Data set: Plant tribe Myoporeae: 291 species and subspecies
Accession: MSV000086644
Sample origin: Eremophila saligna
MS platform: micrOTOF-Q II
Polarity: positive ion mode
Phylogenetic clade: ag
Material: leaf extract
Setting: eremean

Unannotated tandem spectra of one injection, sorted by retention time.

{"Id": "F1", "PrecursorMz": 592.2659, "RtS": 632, "mz_values": [85.0658,159.0779,177.0899,195.1008,287.1304,305.1392,306.1412,327.1173,345.1285,363.1377,485.1632,486.2089,503.2073,504.2071,521.2209,521.2986,522.2162,539.2236], "intensity_values": [142,65,107,504,183,999,131,67,70,95,54,52,148,67,150,54,82,142]}

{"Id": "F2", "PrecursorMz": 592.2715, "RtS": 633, "mz_values": [177.0880,195.1064,259.1327,287.1280,288.1317,305.1383,306.1445,307.1443,323.0598,327.1215,345.1275,363.1480,367.1517,503.2236,521.2169,522.2202,539.2357,539.3211], "intensity_values": [89,277,46,200,57,999,151,52,41,97,153,62,41,102,174,77,143,47]}

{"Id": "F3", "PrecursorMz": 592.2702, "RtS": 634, "mz_values": [123.0395,177.0918,178.1113,195.1030,196.1057,286.1224,287.1226,305.1371,306.1440,327.1192,345.1341,363.1403,363.1901,385.1567,503.2018,521.2088,522.2230,539.2287], "intensity_values": [42,67,50,304,43,44,310,999,106,94,76,53,46,44,130,177,50,94]}

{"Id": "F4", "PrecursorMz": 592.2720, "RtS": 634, "mz_values": [85.0632,149.0918,159.0804,177.0916,195.1013,237.1057,277.1057,287.1270,305.1366,306.1408,345.1304,363.1394,367.1494,503.2055,521.2238,521.3056,522.2084,539.2287], "intensity_values": [69,54,65,92,403,56,45,195,999,101,71,43,43,118,220,54,50,105]}

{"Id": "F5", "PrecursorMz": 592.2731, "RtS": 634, "mz_values": [85.0649,105.0655,175.0713,177.0856,195.1028,196.1045,287.1247,305.1375,306.1435,327.1230,345.1322,363.1452,485.1866,503.2019,521.2145,522.2196,523.2272,539.2325], "intensity_values": [52,50,47,60,439,86,259,999,189,133,88,64,65,94,166,51,48,130]}

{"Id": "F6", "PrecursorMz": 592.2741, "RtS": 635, "mz_values": [85.0642,149.1205,177.0907,195.1029,277.1319,287.1286,288.1345,305.1369,306.1438,327.1249,345.1352,363.1506,485.1944,503.2163,511.3122,521.2234,523.2285,539.2271], "intensity_values": [111,54,53,321,62,212,63,999,95,55,83,53,75,117,49,168,50,153]}

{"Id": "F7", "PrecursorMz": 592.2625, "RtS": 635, "mz_values": [85.0626,159.0827,177.0878,183.0644,190.0950,195.1007,251.1009,269.1168,287.1253,305.1379,306.1381,327.1336,345.1348,346.1277,503.2086,521.2288,522.2244,539.2290], "intensity_values": [41,42,42,65,43,292,49,50,174,999,133,51,80,56,87,176,42,59]}

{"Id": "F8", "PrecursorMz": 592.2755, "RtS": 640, "mz_values": [159.0770,195.1012,287.1280,288.1245,305.1341,305.2979,306.1454,327.1146,345.1456,475.1991,485.1873,503.1966,504.2050,521.2108,521.2760,522.2169,539.2580,540.2283], "intensity_values": [69,384,231,80,999,79,200,56,97,57,56,63,57,206,70,75,136,57]}

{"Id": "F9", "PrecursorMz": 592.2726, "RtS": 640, "mz_values": [177.0938,183.0658,195.1011,196.1032,261.1113,269.1210,287.1282,305.1366,306.1443,329.1352,345.1317,363.1310,485.2071,503.2037,504.2046,521.2156,521.3178,539.2280], "intensity_values": [72,97,249,142,64,65,304,999,199,57,66,80,94,111,79,104,56,127]}

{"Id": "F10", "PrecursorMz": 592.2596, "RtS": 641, "mz_values": [85.0665,177.0881,183.0646,195.0996,287.1287,288.1277,305.1361,306.1424,311.1265,327.1250,345.1319,485.1946,503.2021,504.2065,521.2261,521.3448,539.2328,540.2477], "intensity_values": [75,59,64,286,191,65,999,178,65,93,69,101,126,61,128,54,73,56]}

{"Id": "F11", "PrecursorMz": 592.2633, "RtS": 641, "mz_values": [85.0630,95.0502,177.0906,183.0657,195.1017,196.1044,251.1050,287.1284,288.1359,305.1393,306.1420,317.0576,345.1304,363.1487,503.2060,521.2092,522.2259,539.2245], "intensity_values": [48,66,81,47,240,49,53,205,67,999,166,44,60,66,148,119,72,70]}

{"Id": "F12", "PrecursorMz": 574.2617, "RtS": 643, "mz_values": [149.0949,165.0891,183.0669,195.0986,233.1129,241.0896,245.1158,246.1287,259.1003,261.1086,263.1274,277.1065,278.1154,279.1379,295.1157,296.1184,312.1429,495.2361], "intensity_values": [51,61,67,116,125,59,153,61,175,81,146,624,89,51,999,241,91,54]}

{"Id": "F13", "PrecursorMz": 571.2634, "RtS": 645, "mz_values": [91.0544,113.0602,180.0622,183.0663,195.1027,231.1214,233.1149,241.0777,245.1170,259.0944,261.1102,263.1300,274.1102,277.1041,292.1204,293.1164,295.1189,312.1521], "intensity_values": [61,60,71,155,137,86,95,95,415,173,55,187,82,419,317,85,999,55]}

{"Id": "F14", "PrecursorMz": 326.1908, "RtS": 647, "mz_values": [83.0492,84.0525,151.0757,249.1497,250.1531], "intensity_values": [550,35,36,999,155]}

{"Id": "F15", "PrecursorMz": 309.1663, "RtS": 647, "mz_values": [79.0614,83.0488,84.0511,97.0339,105.0711,147.0770,151.0716,249.1488,250.1542], "intensity_values": [35,999,61,32,50,47,48,729,103]}

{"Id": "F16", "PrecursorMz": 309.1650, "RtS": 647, "mz_values": [83.0495,84.0520,93.0687,121.0692,151.0747,249.1453,250.1508], "intensity_values": [999,63,39,30,55,808,147]}

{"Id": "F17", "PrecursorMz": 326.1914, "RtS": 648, "mz_values": [83.0490,249.1486,250.1519], "intensity_values": [584,999,155]}

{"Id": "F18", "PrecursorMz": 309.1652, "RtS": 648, "mz_values": [83.0490,84.0517,105.0725,119.0848,151.0753,249.1497,250.1510], "intensity_values": [999,54,31,34,41,927,130]}

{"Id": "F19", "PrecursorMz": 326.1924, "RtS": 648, "mz_values": [83.0486,249.1487,250.1518], "intensity_values": [496,999,140]}

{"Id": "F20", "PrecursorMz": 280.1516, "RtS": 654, "mz_values": [81.0349,97.0275,105.0733,119.0854,129.0672,131.0869,133.0646,135.0785,137.0605,138.0579,146.0746,147.0784,159.0801,163.0752,181.0993,199.1108,227.1035,245.1105], "intensity_values": [308,190,328,187,123,191,964,310,251,114,134,999,125,126,156,310,259,177]}

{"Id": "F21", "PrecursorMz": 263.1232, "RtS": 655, "mz_values": [79.0523,81.0335,81.0693,91.0531,95.0491,97.0287,105.0705,107.0860,117.0687,119.0872,129.0702,131.0866,133.0647,135.0814,143.0854,146.0733,147.0804,199.1101], "intensity_values": [242,443,218,382,233,467,769,221,241,245,460,241,999,223,274,318,620,312]}

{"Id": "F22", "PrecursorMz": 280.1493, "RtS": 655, "mz_values": [81.0332,97.0300,105.0690,117.0704,119.0861,129.0686,133.0638,134.0704,135.0812,137.0596,146.0705,147.0807,148.0844,159.0809,181.1011,199.1098,227.1070,245.1161], "intensity_values": [266,226,380,135,184,179,999,155,262,364,154,828,128,239,126,380,262,165]}

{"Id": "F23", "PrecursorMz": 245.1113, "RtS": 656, "mz_values": [79.0526,81.0339,81.0694,91.0535,97.0286,105.0703,117.0680,119.0851,129.0730,131.0842,133.0652,135.0799,137.0614,143.0853,146.0723,147.0816,156.0934,199.1089], "intensity_values": [340,359,406,522,506,999,260,323,257,212,752,214,223,335,311,439,280,219]}

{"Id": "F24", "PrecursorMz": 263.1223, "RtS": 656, "mz_values": [81.0333,81.0690,91.0553,97.0284,105.0697,107.0843,117.0697,119.0860,129.0706,131.0858,133.0646,135.0805,137.0613,143.0843,145.0627,146.0727,147.0796,199.1108], "intensity_values": [533,199,283,477,861,176,192,266,335,222,999,316,201,197,186,260,631,233]}

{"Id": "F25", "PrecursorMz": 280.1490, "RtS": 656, "mz_values": [81.0330,97.0289,105.0705,119.0854,129.0704,133.0654,135.0813,137.0600,145.0639,146.0722,147.0809,148.0869,159.0803,171.1146,181.1008,199.1111,227.1062,245.1179], "intensity_values": [312,221,354,148,199,999,250,295,97,184,839,203,115,118,117,313,210,184]}

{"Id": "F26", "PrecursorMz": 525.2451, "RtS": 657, "mz_values": [133.0653,135.0811,137.0605,147.0809,151.0770,195.1023,199.1108,227.1060,245.1175,246.1202,263.1267], "intensity_values": [279,59,75,166,31,79,81,89,999,149,119]}

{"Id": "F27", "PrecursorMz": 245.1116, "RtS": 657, "mz_values": [79.0537,81.0338,81.0694,91.0542,97.0280,105.0696,117.0690,119.0853,129.0688,131.0849,133.0643,135.0804,143.0853,145.0636,146.0731,147.0800,156.0932,199.1120], "intensity_values": [217,398,241,397,475,999,229,318,412,203,814,170,289,185,309,464,229,174]}

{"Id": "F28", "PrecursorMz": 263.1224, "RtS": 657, "mz_values": [79.0541,81.0330,81.0693,91.0540,97.0285,105.0700,107.0855,117.0695,119.0852,129.0700,131.0856,133.0647,135.0804,137.0602,143.0863,146.0724,147.0800,199.1116], "intensity_values": [170,456,163,274,457,822,140,183,271,317,220,999,259,181,156,308,637,193]}

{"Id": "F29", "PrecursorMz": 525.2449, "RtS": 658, "mz_values": [81.0331,133.0645,135.0805,137.0596,147.0803,195.1021,199.1122,227.1060,245.1172,246.1208,263.1275], "intensity_values": [34,298,59,80,161,67,59,86,999,175,122]}

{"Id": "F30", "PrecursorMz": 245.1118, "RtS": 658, "mz_values": [79.0539,81.0335,81.0693,91.0540,97.0281,105.0695,117.0695,119.0852,129.0699,131.0856,133.0646,135.0815,137.0596,143.0850,146.0710,147.0797,156.0930,199.1111], "intensity_values": [211,362,279,336,353,999,228,260,320,202,699,145,157,251,237,404,214,162]}

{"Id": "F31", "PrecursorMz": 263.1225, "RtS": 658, "mz_values": [79.0536,81.0331,81.0695,91.0542,97.0281,105.0697,107.0862,117.0695,119.0852,129.0688,131.0853,133.0645,135.0804,137.0594,143.0851,146.0724,147.0798,199.1116], "intensity_values": [175,467,175,240,468,849,161,208,290,370,195,999,254,227,190,343,588,229]}

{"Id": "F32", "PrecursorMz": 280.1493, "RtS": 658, "mz_values": [81.0332,97.0295,105.0692,119.0851,129.0688,131.0851,133.0644,135.0798,137.0588,146.0717,147.0805,148.0851,151.0750,159.0815,171.1157,199.1107,227.1066,245.1150], "intensity_values": [285,174,339,136,145,92,999,268,274,208,832,150,103,99,102,314,204,155]}

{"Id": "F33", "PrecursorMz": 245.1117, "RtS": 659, "mz_values": [79.0539,81.0330,81.0696,91.0545,97.0282,105.0699,117.0696,119.0858,129.0696,131.0848,133.0651,137.0596,143.0847,146.0721,147.0802,156.0931,166.0774,199.1113], "intensity_values": [215,392,265,354,395,999,199,262,410,194,743,171,214,292,369,225,164,173]}

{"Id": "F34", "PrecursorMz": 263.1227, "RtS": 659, "mz_values": [79.0533,81.0331,81.0692,91.0538,97.0282,105.0699,117.0692,119.0855,129.0701,131.0859,133.0645,135.0806,137.0598,143.0857,146.0723,147.0806,181.1015,199.1127], "intensity_values": [164,429,171,254,481,857,196,291,334,194,999,265,179,156,323,611,147,216]}

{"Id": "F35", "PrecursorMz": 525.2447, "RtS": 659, "mz_values": [133.0647,135.0804,137.0599,147.0800,177.0901,195.1016,199.1116,227.1066,245.1172,246.1206,263.1272], "intensity_values": [288,47,94,167,32,74,62,86,999,168,120]}

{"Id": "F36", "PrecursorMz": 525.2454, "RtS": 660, "mz_values": [133.0645,135.0805,137.0597,147.0801,195.1016,199.1122,227.1066,245.1173,246.1204,263.1276], "intensity_values": [295,47,85,168,72,67,88,999,164,119]}

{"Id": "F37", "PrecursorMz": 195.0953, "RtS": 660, "mz_values": [69.0297,79.0527,91.0542,92.0583,93.0690,95.0524,97.0279,97.0642,103.0552,105.0706,107.0853,115.0555,116.0609,121.0988,129.0688,131.0863,144.0576,149.0993], "intensity_values": [110,284,999,108,226,92,374,88,122,408,109,187,402,115,136,613,114,169]}

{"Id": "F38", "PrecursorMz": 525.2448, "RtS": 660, "mz_values": [133.0648,135.0806,137.0597,147.0801,177.0904,195.1017,199.1118,227.1066,245.1170,246.1207,263.1277], "intensity_values": [295,46,87,175,33,76,58,91,999,161,114]}

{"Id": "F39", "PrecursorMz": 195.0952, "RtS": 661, "mz_values": [69.0329,77.0387,79.0527,91.0544,93.0685,97.0285,97.0695,105.0706,107.0845,116.0604,117.0689,119.0902,121.0654,121.0998,129.0714,131.0845,132.0901,149.0959], "intensity_values": [82,107,350,999,275,275,87,487,155,289,91,123,102,68,162,508,124,178]}

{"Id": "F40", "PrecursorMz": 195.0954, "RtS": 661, "mz_values": [65.0365,77.0389,79.0534,83.0511,85.0627,91.0551,93.0698,97.0271,105.0698,107.0854,109.0621,115.0506,116.0613,121.0989,131.0849,132.0902,149.0948,159.0786], "intensity_values": [75,80,347,110,81,999,308,395,516,105,82,125,272,179,569,108,225,95]}

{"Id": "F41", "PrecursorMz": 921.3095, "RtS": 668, "mz_values": [195.0923,261.1109,279.1258,313.1326,331.0802,332.0891,333.0899,573.2473,574.2656], "intensity_values": [45,33,107,56,999,149,49,35,44]}

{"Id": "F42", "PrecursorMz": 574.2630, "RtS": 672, "mz_values": [85.0641,195.1021,233.1165,245.1215,259.0963,261.1138,277.1074,278.1137,295.1194,296.1186,312.1473,313.1445,317.1333,327.1247,345.1343,346.1334,503.2083,521.2240], "intensity_values": [60,159,109,55,184,212,321,59,999,177,253,58,75,67,593,125,69,94]}

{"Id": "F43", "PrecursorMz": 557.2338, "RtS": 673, "mz_values": [81.0326,165.0892,195.1001,213.0876,233.1146,241.0845,245.1160,259.0954,260.1028,261.1127,277.1077,278.1101,295.1179,296.1178,327.1205,345.1345,346.1406,521.2096], "intensity_values": [101,185,143,67,137,102,79,328,66,236,755,169,901,152,173,999,198,68]}

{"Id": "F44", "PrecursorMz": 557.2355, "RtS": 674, "mz_values": [81.0337,165.0887,177.0866,183.0673,195.1004,233.1143,241.0833,245.1185,259.0963,260.0974,261.1170,277.1068,278.1091,295.1176,296.1199,327.1237,345.1320,346.1392], "intensity_values": [57,91,52,71,94,54,112,70,267,67,148,533,78,671,92,165,999,163]}

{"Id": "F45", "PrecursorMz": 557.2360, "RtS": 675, "mz_values": [81.0320,165.0869,177.0935,183.0629,195.0999,233.1171,241.0895,245.1155,259.0956,261.1123,277.1087,278.1119,295.1198,296.1220,327.1197,345.1335,346.1407,521.2151], "intensity_values": [88,142,65,108,165,130,69,118,444,331,691,95,841,82,186,999,290,76]}

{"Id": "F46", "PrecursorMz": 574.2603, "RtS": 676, "mz_values": [195.1042,233.1183,241.0823,243.0984,245.1226,259.0976,261.1140,262.1169,263.1251,277.1065,278.1060,295.1180,296.1234,312.1463,313.1428,345.1367,346.1365,521.2023], "intensity_values": [91,79,60,42,73,127,120,52,116,324,69,999,108,248,57,373,60,40]}

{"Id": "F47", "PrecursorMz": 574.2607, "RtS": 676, "mz_values": [177.0952,183.0686,195.0997,233.1097,245.1203,259.0996,261.1125,262.1196,263.1297,277.1094,278.1179,295.1183,296.1205,312.1462,327.1477,345.1341,346.1396,521.2118], "intensity_values": [43,51,93,46,120,107,118,47,92,314,40,999,120,239,62,293,55,43]}

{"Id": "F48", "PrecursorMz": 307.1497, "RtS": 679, "mz_values": [79.0546,81.0703,83.0484,93.0682,105.0691,111.0457,117.0678,121.0649,131.0867,137.0988,147.0770,149.0956,159.1168,173.0609,191.0722,201.1275,229.1224,247.1333], "intensity_values": [166,326,999,240,238,303,223,282,195,168,171,398,157,403,189,201,288,792]}

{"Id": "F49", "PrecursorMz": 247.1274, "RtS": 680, "mz_values": [79.0528,81.0682,83.0482,91.0552,93.0694,95.0498,97.0278,105.0699,107.0492,107.0857,111.0435,117.0710,119.0882,121.0657,131.0869,133.0661,147.0815,149.0946], "intensity_values": [395,302,999,233,375,177,174,619,238,169,473,248,269,183,205,290,210,251]}

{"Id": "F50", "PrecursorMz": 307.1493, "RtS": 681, "mz_values": [83.0491,91.0547,93.0698,105.0696,107.0484,111.0441,117.0680,121.0644,131.0867,135.0801,145.0647,149.0592,149.0955,173.0585,201.1266,229.1212,247.1326,248.1376], "intensity_values": [913,195,193,247,222,673,228,345,183,181,186,215,422,557,367,302,999,184]}

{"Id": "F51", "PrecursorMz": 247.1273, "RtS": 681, "mz_values": [67.0546,79.0534,81.0693,83.0488,91.0540,93.0691,105.0709,107.0496,111.0440,117.0693,119.0848,121.0643,129.0671,131.0861,133.0679,145.0647,149.0964,201.1324], "intensity_values": [175,466,366,999,468,365,487,280,390,278,263,291,222,194,200,188,176,207]}

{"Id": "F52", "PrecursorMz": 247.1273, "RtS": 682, "mz_values": [79.0538,81.0693,83.0494,91.0548,93.0692,105.0696,107.0490,111.0441,117.0689,121.0651,131.0857,135.0806,143.0846,145.0649,147.0797,149.0979,173.0601,201.1248], "intensity_values": [369,338,999,319,388,326,214,503,245,234,216,156,141,130,130,153,143,130]}

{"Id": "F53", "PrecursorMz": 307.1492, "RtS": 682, "mz_values": [79.0540,81.0703,83.0489,91.0549,93.0698,105.0700,111.0440,117.0694,121.0651,131.0858,135.0801,145.0640,149.0972,163.0748,173.0604,201.1275,229.1222,247.1333], "intensity_values": [241,236,999,240,395,296,799,236,303,255,225,278,375,222,542,467,360,963]}

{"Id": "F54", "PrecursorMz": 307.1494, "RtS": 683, "mz_values": [79.0535,83.0485,91.0541,93.0691,105.0697,107.0492,111.0435,117.0695,121.0652,131.0860,135.0803,145.0652,149.0959,173.0598,191.0718,201.1276,229.1219,247.1322], "intensity_values": [250,999,240,262,219,217,702,234,316,228,188,257,384,518,203,307,256,939]}

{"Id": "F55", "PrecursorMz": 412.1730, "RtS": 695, "mz_values": [93.0685,97.0281,121.0658,122.0703,157.0969,185.0950,186.0992,195.0849,213.0911,239.0929,258.1033,274.1371,297.1239,300.1296,301.1390,348.1583,376.1561,394.1655], "intensity_values": [84,189,999,113,52,248,87,75,173,48,66,58,73,118,80,78,163,109]}

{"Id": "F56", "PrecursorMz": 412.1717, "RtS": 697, "mz_values": [69.0375,95.0508,97.0289,121.0640,122.0668,137.0573,157.0976,185.0958,211.0709,213.0891,239.0708,256.0997,300.1265,348.1632,349.1878,376.1535,377.1703,394.1635], "intensity_values": [32,31,64,999,68,43,65,165,80,76,44,72,146,50,34,91,34,81]}

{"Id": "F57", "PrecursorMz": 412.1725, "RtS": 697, "mz_values": [93.0686,97.0270,121.0648,122.0691,137.0549,157.1016,183.0795,185.0945,186.0942,213.0986,214.1279,228.1017,256.0980,297.1427,300.1264,348.1587,376.1611,394.1630], "intensity_values": [115,119,999,71,58,97,44,242,51,104,42,42,117,55,190,95,161,92]}

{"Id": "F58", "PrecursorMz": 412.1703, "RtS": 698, "mz_values": [83.0488,85.0601,97.0277,97.0533,120.0518,121.0650,122.0657,157.0992,185.0951,197.0562,213.0944,239.0669,256.0973,300.1269,348.1596,376.1581,394.1555,394.2042], "intensity_values": [80,63,249,103,82,999,71,65,235,68,104,75,117,235,86,293,122,90]}

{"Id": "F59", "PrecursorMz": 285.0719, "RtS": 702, "mz_values": [123.0468,133.0664,147.0452,153.0175,154.0187,161.0605,167.0363,168.0413,242.0581,269.0720,270.0517,271.0557], "intensity_values": [118,373,274,974,223,610,754,137,568,127,999,114]}

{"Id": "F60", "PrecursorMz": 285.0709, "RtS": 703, "mz_values": [119.0489,133.0659,147.0448,153.0190,161.0603,167.0354,205.1262,242.0557,243.0635,261.1074,270.0506,271.0589], "intensity_values": [79,135,210,999,622,527,68,767,117,71,977,111]}

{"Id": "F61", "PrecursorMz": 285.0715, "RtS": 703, "mz_values": [133.0619,147.0412,153.0182,161.0598,162.0661,167.0355,179.0329,242.0561,242.1597,243.0631,270.0533,271.0597], "intensity_values": [160,88,999,478,48,161,39,509,31,99,815,175]}

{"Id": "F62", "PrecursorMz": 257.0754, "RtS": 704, "mz_values": [103.0536,131.0492,132.0526,151.0389,153.0190,154.0237,173.0582], "intensity_values": [204,476,37,43,999,72,32]}

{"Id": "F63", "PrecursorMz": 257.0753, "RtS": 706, "mz_values": [103.0538,131.0490,132.0513,153.0186,154.0225], "intensity_values": [158,454,43,999,57]}

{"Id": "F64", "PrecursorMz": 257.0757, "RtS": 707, "mz_values": [103.0544,107.0482,131.0492,132.0529,151.0381,153.0183,154.0226,257.0797], "intensity_values": [138,43,442,45,31,999,65,134]}

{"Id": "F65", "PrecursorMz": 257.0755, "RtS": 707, "mz_values": [91.0555,103.0546,107.0492,131.0494,132.0514,151.0389,153.0184,154.0222], "intensity_values": [31,157,33,443,38,30,999,58]}

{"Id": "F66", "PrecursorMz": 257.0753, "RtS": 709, "mz_values": [103.0548,131.0496,132.0530,153.0186,154.0215], "intensity_values": [145,444,33,999,64]}

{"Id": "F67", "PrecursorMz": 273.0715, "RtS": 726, "mz_values": [91.0546,103.0519,149.0231,150.0276,153.0192,167.0356,171.0754,199.0737,200.0824,227.0686,228.0739,255.0677,256.0752,271.0624], "intensity_values": [95,68,334,50,591,53,36,999,138,233,61,63,36,190]}

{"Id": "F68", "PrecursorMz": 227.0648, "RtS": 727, "mz_values": [68.9977,91.0541,121.0281,129.0720,131.0547,131.0849,149.0247,150.0248,152.0617,153.0688,154.0775,181.0681,184.0635,185.0482,199.0750,199.1507,200.0781,213.1031], "intensity_values": [119,91,176,72,54,103,693,52,91,244,76,195,46,51,999,51,138,46]}

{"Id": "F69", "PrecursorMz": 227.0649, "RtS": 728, "mz_values": [68.9977,91.0538,105.0320,115.0533,121.0287,129.0737,131.0846,143.0854,149.0238,150.0298,152.0616,153.0682,165.0666,171.0924,181.0654,197.0615,199.0751,200.0801], "intensity_values": [92,69,49,51,208,65,100,42,495,64,46,236,43,43,88,65,999,162]}

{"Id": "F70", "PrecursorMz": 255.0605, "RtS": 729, "mz_values": [91.0550,103.0544,111.0041,115.0535,121.0316,129.0768,131.0500,131.0839,149.0219,153.0176,153.0717,154.0180,171.0792,181.0670,199.0771,200.0803,227.0703,227.1154], "intensity_values": [71,347,62,60,47,47,56,105,468,787,102,95,56,134,999,147,50,47]}

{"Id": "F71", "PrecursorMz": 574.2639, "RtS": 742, "mz_values": [83.0484,149.0984,162.0552,195.0990,241.2598,243.0995,245.1251,247.1086,259.0945,261.1128,262.1126,277.1040,279.1144], "intensity_values": [63,48,48,68,48,161,42,63,48,999,230,48,135]}

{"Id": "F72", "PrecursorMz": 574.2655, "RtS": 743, "mz_values": [83.0533,85.0646,119.1050,177.0903,195.1103,197.0954,227.1918,233.1225,243.1020,243.1595,244.1008,261.1139,262.1123,263.1199,279.1190,485.2227,501.2180,521.2264], "intensity_values": [58,51,41,50,59,50,46,52,98,58,60,999,175,56,112,53,42,42]}

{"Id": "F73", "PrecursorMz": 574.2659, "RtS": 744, "mz_values": [81.0364,195.1053,243.0984,243.1426,244.0979,259.1031,261.1125,261.2446,262.1180,263.1230,264.1266,279.1277,541.1517], "intensity_values": [33,92,118,35,59,31,999,44,177,53,32,69,30]}

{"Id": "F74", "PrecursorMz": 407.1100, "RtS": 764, "mz_values": [91.0539,107.0516,149.0237,153.0175,177.0916,195.0323,215.0682,216.0757,243.0665,244.0682,244.1136,271.0566,272.0590,289.0720,347.1409], "intensity_values": [999,74,143,335,54,140,248,86,694,118,60,323,90,189,50]}
